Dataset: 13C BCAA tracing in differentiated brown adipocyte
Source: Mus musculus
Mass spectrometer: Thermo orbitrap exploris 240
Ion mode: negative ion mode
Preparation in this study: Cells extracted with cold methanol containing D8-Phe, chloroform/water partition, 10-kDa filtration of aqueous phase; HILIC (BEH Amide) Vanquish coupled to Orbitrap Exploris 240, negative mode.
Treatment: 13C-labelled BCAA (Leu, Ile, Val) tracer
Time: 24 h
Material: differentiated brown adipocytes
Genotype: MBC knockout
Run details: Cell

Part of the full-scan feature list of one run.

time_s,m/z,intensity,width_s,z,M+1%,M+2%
555,192.911,2.1e5,34,-,-,-
556,195.906,5.9e5,4,-,-,-
556,174.955,3.5e5,4,-,-,-
557,119.035,4.1e5,6,-,-,-
558,179.038,1.9e5,4,-,-,-
558,154.947,6.9e5,11,-,-,-
558,73.029,2.6e5,15,-,-,-
559,196.994,4.4e5,26,-,-,-
560,179.056,1.7e5,62,-,-,-
560,202.073,6.8e4,21,-,-,-
562,116.929,5.5e5,10,-,-,-
562,119.035,3.9e5,3,-,-,-
567,116.929,5.5e5,17,-,-,-
567,179.038,2.2e5,25,1,8,-
567,193.026,6.9e4,7,-,-,-
568,154.947,7.3e5,10,-,-,-
568,195.906,6.6e5,16,-,-,-
568,305.023,1.1e5,77,-,-,-
570,236.953,3.8e5,90,1,13,-
571,119.035,4.3e5,10,1,6,-
572,154.947,7.5e5,6,-,-,-
572,174.962,1.0e5,81,-,-,-
572,133.014,7.7e5,45,-,-,-
573,350.860,2.0e5,71,-,-,-
574,119.035,4.4e5,3,-,-,-
576,112.986,6.9e5,22,-,-,-
576,233.979,1.3e5,77,-,-,-
576,171.103,6.8e4,126,-,-,-
577,121.030,1.4e5,57,-,-,-
577,193.026,7.2e4,13,-,-,-
578,195.906,6.1e5,28,-,-,-
578,223.020,2.2e5,92,-,-,-
579,112.986,6.8e5,3,-,-,-
580,154.947,7.6e5,6,-,-,-
580,196.994,4.5e5,23,-,-,-
580,234.976,1.0e5,79,-,-,-
581,247.990,1.8e5,77,-,-,-
581,123.902,9.5e4,67,-,-,-
581,244.961,9.0e4,65,-,-,-
581,119.035,4.5e5,10,-,-,-
584,154.947,7.7e5,4,-,-,-
585,116.929,4.8e5,8,-,-,-
585,391.908,2.8e5,67,-,-,-
585,237.950,1.6e5,85,-,-,-
585,295.920,9.8e4,76,-,-,-
586,112.986,6.7e5,7,-,-,-
587,166.984,4.0e5,11,-,-,-
587,234.921,1.2e5,69,-,-,-
588,119.035,4.5e5,9,-,-,-
588,683.268,1.3e5,9,1,30,-
588,325.967,7.2e4,75,-,-,-
589,154.947,7.6e5,6,-,-,-
589,315.928,1.8e5,77,-,-,-
589,299.006,1.5e5,64,1,9,-
589,364.889,7.7e4,61,-,-,-
590,292.946,1.9e5,75,-,-,-
590,233.924,1.8e5,71,1,15,-
590,174.955,4.3e5,24,-,-,-
591,201.026,8.4e5,3,-,-,-
591,227.005,2.5e5,86,-,-,-
591,311.902,1.1e5,58,1,16,-
592,173.957,6.4e5,60,-,-,-
592,293.176,1.7e5,90,-,-,-
593,126.905,1.6e5,114,-,-,-
593,381.009,7.7e4,57,-,-,-
593,202.074,7.5e4,4,-,-,-
594,112.986,7.2e5,13,-,-,-
594,114.936,9.6e4,61,-,-,-
594,155.947,8.6e4,81,-,-,-
594,184.028,8.3e4,85,-,-,-
594,154.947,7.5e5,10,-,-,-
594,119.035,4.5e5,27,-,-,-
594,330.862,9.5e4,52,-,-,-
594,246.981,8.7e4,93,-,-,-
594,336.964,8.6e4,59,-,-,-
595,286.912,5.1e5,63,-,-,-
595,310.902,4.8e5,62,-,-,-
595,292.892,2.0e5,65,-,-,-
595,288.909,2.0e5,62,-,-,-
595,332.860,7.2e4,66,1,23,-
596,254.882,2.1e5,67,-,-,-
596,370.868,9.8e4,58,-,-,-
596,193.026,9.2e4,5,-,-,-
596,287.912,8.4e4,53,-,-,-
596,312.899,6.8e4,61,-,-,-
597,235.182,3.0e5,12,1,13,-
597,252.884,2.2e5,63,-,-,-
598,174.955,3.6e5,12,-,-,-
598,304.928,7.3e4,67,-,-,-
599,210.932,9.9e5,10,-,-,-
599,191.020,8.9e5,12,-,-,-
599,209.934,2.5e5,12,1,13,32
599,254.961,2.4e5,54,-,-,-
599,162.956,1.7e5,5,-,-,-
599,250.982,1.6e5,66,-,-,-
599,156.991,9.7e4,44,-,-,-
599,220.971,7.1e4,56,-,-,-
599,196.994,5.0e5,27,-,-,-
599,179.038,2.5e5,12,-,-,-
600,394.974,2.1e5,14,1,10,41
600,78.919,9.2e4,97,-,-,-
601,474.843,2.2e5,15,-,-,-
601,252.924,1.8e5,13,-,-,-
601,137.941,1.8e5,32,-,-,-
601,96.960,8.0e4,26,-,-,-
602,414.875,2.4e5,17,1,28,15
602,396.865,1.3e5,18,1,30,18
602,88.988,1.2e5,17,-,-,-
602,348.934,9.8e4,18,-,-,-
603,112.986,6.5e5,4,-,-,-
603,184.938,1.3e5,74,-,-,-
605,337.898,2.4e5,28,-,-,-
605,418.901,2.2e5,27,-,-,-
605,340.924,1.9e5,27,-,-,-
607,181.009,1.2e5,19,-,-,-
608,152.065,1.7e5,15,-,-,-
609,335.902,2.6e5,28,-,-,-
609,417.905,7.5e4,30,-,-,-
609,336.899,9.8e5,28,-,-,-
609,360.934,8.9e4,28,-,-,-
614,338.895,1.3e5,28,-,-,-
617,94.981,1.0e6,11,-,-,-
617,277.931,1.2e5,33,1,13,-
618,258.921,3.2e5,40,-,-,-
619,146.966,3.5e5,8,-,-,-
619,276.932,6.7e5,36,-,-,-
619,275.935,1.8e5,34,-,-,-
619,257.925,8.8e4,38,-,-,-
620,440.872,1.2e5,31,-,-,-
620,241.001,1.1e5,35,-,-,-
620,278.928,6.9e4,36,-,-,-
621,343.898,1.3e5,19,-,-,-
621,198.954,1.3e5,41,-,-,-
621,404.941,8.2e4,27,1,25,-
624,380.905,2.4e5,27,1,27,13
624,146.966,5.9e5,6,-,-,-
624,379.909,1.2e5,27,-,-,-
627,212.075,8.6e4,73,-,-,-
628,339.927,9.0e5,12,-,-,-
628,146.966,8.7e5,3,-,-,-
628,91.040,8.2e5,4,-,-,-
628,383.934,1.5e5,10,1,20,13
628,341.924,1.0e5,15,-,-,-
628,484.879,7.0e4,15,1,31,16
629,303.997,3.4e5,11,1,14,7
629,356.941,2.9e5,10,-,-,-
629,338.930,2.4e5,11,-,-,-
629,279.961,1.2e5,13,-,-,-
629,303.001,9.2e4,11,-,-,-
629,382.937,8.6e4,7,-,-,-
629,461.912,7.0e4,9,1,33,-
629,330.919,1.6e5,34,1,26,43
629,94.005,1.3e5,14,-,-,-
630,96.977,3.8e5,5,-,-,-
630,300.968,3.6e5,41,-,-,-
631,91.040,1.0e6,7,1,3,-
631,71.014,1.2e5,33,-,-,-
631,299.972,9.6e4,40,-,-,-
633,95.980,6.4e5,7,-,-,-
633,222.991,7.9e4,31,-,-,-
634,154.947,4.9e5,7,-,-,-
634,96.977,4.8e5,3,-,-,-
634,179.038,3.7e5,37,-,-,-
636,85.029,1.9e5,13,-,-,-
637,91.040,8.6e5,28,-,-,-
637,182.989,2.5e5,15,-,-,-
638,76.970,1.0e6,13,-,-,-
640,96.970,4.2e5,12,-,-,-
640,85.029,2.4e5,4,-,-,-
641,154.947,5.0e5,9,-,-,-
641,121.030,3.9e5,19,-,-,-
641,94.979,1.5e5,4,-,-,-
642,94.005,2.3e5,37,-,-,-
642,117.929,2.1e5,48,1,7,-
644,137.941,7.8e5,22,-,-,-
644,96.970,5.0e5,34,-,-,-
647,98.967,1.8e5,41,-,-,-
648,85.029,2.7e5,43,1,5,-
649,96.977,5.1e5,16,-,-,-
652,154.947,5.7e5,10,-,-,-
652,179.038,3.1e5,15,-,-,-
652,174.955,2.7e5,22,-,-,-
652,182.989,2.5e5,16,-,-,-
659,154.947,6.1e5,17,-,-,-
659,174.955,2.5e5,6,-,-,-
661,95.980,7.9e5,43,-,-,-
661,179.038,3.4e5,9,-,-,-
663,182.989,2.6e5,16,-,-,-
666,87.045,1.7e5,32,-,-,-
667,137.941,4.9e5,11,-,-,-
670,146.966,7.5e5,12,-,-,-
670,156.999,1.4e5,48,-,-,-
670,179.038,3.6e5,11,-,-,-
670,159.009,2.3e5,40,-,-,-
673,73.030,3.9e5,25,-,-,-
675,154.947,6.6e5,6,-,-,-
675,179.989,6.3e5,51,-,-,-
675,176.984,1.9e5,33,-,-,-
677,174.955,3.0e5,7,-,-,-
678,134.973,3.0e5,36,-,-,-
680,156.001,2.2e5,61,-,-,-
680,159.009,2.6e5,18,1,6,-
680,176.984,2.2e5,9,-,-,-
680,156.999,1.6e5,6,-,-,-
681,146.966,9.0e5,7,-,-,-
682,179.038,3.9e5,24,-,-,-
682,117.929,2.0e5,7,-,-,-
683,156.999,1.5e5,7,-,-,-
684,89.024,9.9e5,30,-,-,-
684,154.947,6.6e5,15,-,-,-
687,94.979,1.1e5,7,-,-,-
688,137.941,4.5e5,20,-,-,-
689,134.973,3.2e5,19,-,-,-
689,176.984,2.3e5,23,-,-,-
690,94.005,2.2e5,23,-,-,-
690,156.001,2.1e5,5,-,-,-
691,96.977,4.3e5,7,-,-,-
691,156.999,1.4e5,7,-,-,-
693,182.989,3.1e5,24,-,-,-
693,101.981,1.4e5,72,-,-,-
695,94.005,2.4e5,6,-,-,-
698,137.941,4.0e5,21,-,-,-
699,179.038,3.8e5,6,-,-,-
699,141.017,2.4e5,39,-,-,-
700,96.977,3.9e5,5,-,-,-
700,162.940,1.9e5,43,-,-,-
702,179.989,7.7e5,35,1,6,-
706,73.030,9.2e5,26,-,-,-
706,182.989,3.2e5,14,-,-,-
711,182.989,3.2e5,3,-,-,-
712,96.977,3.8e5,7,-,-,-
713,202.082,1.4e5,4,-,-,-
713,172.961,7.2e4,12,-,-,-
714,179.038,3.9e5,7,-,-,-
